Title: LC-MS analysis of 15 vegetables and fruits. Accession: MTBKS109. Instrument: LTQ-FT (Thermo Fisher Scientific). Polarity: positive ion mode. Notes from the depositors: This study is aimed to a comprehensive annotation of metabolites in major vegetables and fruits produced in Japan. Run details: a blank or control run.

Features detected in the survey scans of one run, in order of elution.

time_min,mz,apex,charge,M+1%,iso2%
76.88,502.156,4.4e3,-,-,-
76.88,441.904,4.2e3,-,-,-
76.88,198.185,3.4e3,-,-,-
76.88,357.245,3.2e3,-,-,-
76.91,526.071,7.8e3,-,-,-
76.91,613.747,7.4e3,-,-,-
76.91,552.375,7.2e3,-,-,-
76.91,649.850,6.9e3,-,-,-
76.91,690.463,6.3e3,-,-,-
76.91,342.254,5.0e3,-,-,-
76.91,409.171,4.3e3,-,-,-
76.91,1380.874,4.0e3,-,-,-
76.91,380.953,3.6e3,-,-,-
76.91,789.096,3.4e3,-,-,-
76.95,480.326,5.5e3,-,-,-
77.02,552.366,5.6e3,-,-,-
77.02,357.245,3.5e3,-,-,-
77.02,346.259,3.2e3,-,-,-
77.02,327.008,3.2e3,-,-,-
77.09,364.269,5.1e3,-,-,-
77.09,526.080,5.0e3,-,-,-
77.09,1104.718,3.8e3,-,-,-
77.13,383.259,4.1e3,-,-,-
77.17,502.160,3.9e3,-,-,-
77.21,357.245,4.8e3,-,-,-
77.21,344.269,4.6e3,-,-,-
77.24,526.051,3.6e3,-,-,-
77.24,355.230,3.4e3,-,-,-
77.24,581.422,3.3e3,-,-,-
77.24,552.351,3.1e3,-,-,-
77.28,391.284,7.8e3,-,-,-
77.28,328.275,4.8e3,-,-,-
77.28,409.160,3.8e3,-,-,-
77.28,849.781,3.4e3,-,-,-
77.32,690.453,5.9e3,-,-,-
77.32,325.256,4.5e3,-,-,-
77.32,736.482,4.3e3,-,-,-
77.32,1104.699,3.3e3,-,-,-
77.35,613.710,6.3e3,-,-,-
77.35,526.040,5.9e3,-,-,-
77.35,552.340,5.1e3,-,-,-
77.35,690.422,4.8e3,-,-,-
77.35,736.452,4.0e3,-,-,-
77.35,1380.799,3.4e3,-,-,-
77.39,581.440,6.6e3,-,-,-
77.39,552.366,5.5e3,-,-,-
77.39,355.230,4.4e3,-,-,-
77.43,254.089,7.8e3,-,-,-
77.43,526.062,6.6e3,-,-,-
77.43,390.303,5.9e3,-,-,-
77.43,480.318,5.4e3,-,-,-
77.46,383.258,3.2e3,-,-,-
77.50,345.282,5.6e3,1,23,-
77.50,344.269,4.4e3,-,-,-
77.50,581.461,4.2e3,-,-,-
77.50,311.222,3.9e3,-,-,-
77.50,198.185,3.2e3,-,-,-
77.54,613.723,6.2e3,-,-,-
77.54,690.438,5.0e3,-,-,-
77.54,409.154,3.4e3,-,-,-
77.65,526.075,6.6e3,-,-,-
77.65,383.259,4.8e3,-,-,-
77.65,409.174,3.8e3,-,-,-
77.65,390.303,3.4e3,-,-,-
77.65,502.163,3.2e3,-,-,-
77.65,198.185,3.1e3,-,-,-
77.69,581.474,6.9e3,-,-,-
77.69,480.350,5.2e3,-,-,-
77.69,690.495,5.0e3,-,-,-
77.69,357.245,3.9e3,-,-,-
77.69,643.587,3.8e3,1,63,-
77.69,487.297,3.5e3,-,-,-
77.72,581.463,6.3e3,-,-,-
77.72,613.767,5.8e3,-,-,-
77.72,690.484,5.6e3,-,-,-
77.72,649.867,5.4e3,-,-,-
77.72,526.088,4.9e3,-,-,-
77.72,613.760,4.8e3,-,-,-
77.72,552.393,4.3e3,-,-,-
77.72,736.514,4.0e3,-,-,-
77.72,480.342,3.5e3,-,-,-
77.76,613.753,6.8e3,-,-,-
77.76,526.080,6.8e3,-,-,-
77.76,552.383,6.2e3,-,-,-
77.76,345.282,6.1e3,-,-,-
77.76,690.469,5.5e3,-,-,-
77.76,480.335,4.6e3,-,-,-
77.76,736.498,4.2e3,-,-,-
77.76,1104.738,3.6e3,-,-,-
77.76,789.105,3.1e3,-,-,-
77.79,325.255,4.6e3,1,26,-
77.83,526.067,7.2e3,-,-,-
77.83,613.744,6.5e3,-,-,-
77.83,390.303,4.8e3,-,-,-
77.83,344.269,4.7e3,-,-,-
77.87,480.324,4.8e3,-,-,-
77.87,373.240,3.4e3,-,-,-
77.90,249.206,6.3e3,-,-,-
77.90,364.269,5.4e3,-,-,-
77.90,372.347,4.1e3,-,-,-
